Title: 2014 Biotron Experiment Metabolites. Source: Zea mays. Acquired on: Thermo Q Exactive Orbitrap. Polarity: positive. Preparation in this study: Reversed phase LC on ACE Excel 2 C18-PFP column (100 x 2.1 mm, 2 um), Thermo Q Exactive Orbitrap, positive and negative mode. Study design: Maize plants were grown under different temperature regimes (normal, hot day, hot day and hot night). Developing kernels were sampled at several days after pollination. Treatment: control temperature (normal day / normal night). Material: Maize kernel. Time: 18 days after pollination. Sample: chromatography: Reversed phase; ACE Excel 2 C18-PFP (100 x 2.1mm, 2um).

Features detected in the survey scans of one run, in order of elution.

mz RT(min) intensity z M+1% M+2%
118.053 17.21 3.0e5 - - -
161.136 17.21 2.7e5 - - -
161.060 17.21 2.4e5 - - -
117.033 17.21 1.2e5 - - -
176.081 17.21 1.2e5 - - -
160.075 17.21 1.0e5 - - -
109.059 17.21 9.2e4 - - -
162.090 17.21 1.1e5 - - -
107.032 17.22 1.6e5 - - -
108.040 17.22 8.2e4 - - -
135.039 17.23 4.7e5 - - -
161.138 17.23 2.8e5 - - -
149.035 17.23 2.4e5 - - -
121.053 17.23 2.7e5 - - -
123.116 17.23 9.9e4 - - -
148.074 17.24 4.4e5 - - -
161.105 17.24 3.7e5 - - -
107.073 17.24 2.2e5 - - -
123.094 17.24 1.2e5 - - -
135.075 17.25 8.8e5 - - -
161.077 17.25 5.1e5 - - -
161.137 17.25 3.1e5 - - -
135.046 17.25 2.5e5 - - -
120.053 17.25 1.4e5 - - -
161.038 17.25 1.3e5 - - -
135.121 17.26 5.8e5 - - -
149.131 17.26 2.8e5 - - -
135.039 17.28 4.3e5 - - -
149.035 17.28 2.2e5 - - -
135.062 17.29 4.8e5 - - -
123.094 17.29 8.1e4 - - -
135.037 17.30 5.5e5 - - -
161.028 17.30 2.8e5 - - -
71.037 17.31 8.3e5 - - -
103.030 17.31 8.3e4 - - -
123.116 17.31 9.8e4 - - -
147.066 17.31 8.9e4 - - -
80.033 17.32 1.8e5 - - -
123.076 17.32 1.5e5 - - -
104.038 17.32 5.3e5 1 5 -
123.043 17.32 2.7e5 - - -
85.053 17.32 1.4e5 - - -
120.021 17.32 1.1e5 - - -
135.038 17.33 6.0e5 - - -
149.034 17.33 2.9e5 - - -
149.094 17.33 7.0e5 - - -
137.086 17.34 3.3e5 - - -
121.053 17.34 2.5e5 - - -
95.050 17.35 3.3e5 - - -
108.057 17.35 7.0e5 - - -
133.053 17.36 9.0e4 - - -
135.112 17.36 2.0e5 - - -
135.122 17.37 4.7e5 - - -
125.082 17.37 1.1e5 - - -
94.077 17.39 2.2e5 - - -
121.053 17.39 2.4e5 - - -
120.053 17.39 1.2e5 - - -
111.075 17.39 1.1e5 - - -
135.114 17.39 1.1e5 - - -
120.091 17.39 8.3e4 - - -
135.046 17.40 1.8e5 - - -
94.029 17.42 2.2e5 - - -
70.030 17.42 1.0e5 - - -
135.062 17.43 5.8e5 - - -
123.065 17.43 9.1e4 - - -
135.121 17.44 5.8e5 1 9 -
95.050 17.44 3.3e5 - - -
161.137 17.44 2.8e5 - - -
94.078 17.44 2.5e5 - - -
82.043 17.44 1.2e5 - - -
107.091 17.44 9.6e4 - - -
125.083 17.45 1.0e5 - - -
135.038 17.45 4.9e5 - - -
137.086 17.45 3.2e5 - - -
95.050 17.47 3.4e5 - - -
149.036 17.47 2.6e5 - - -
85.020 17.47 8.3e4 - - -
123.076 17.47 1.7e5 - - -
85.061 17.47 8.1e4 - - -
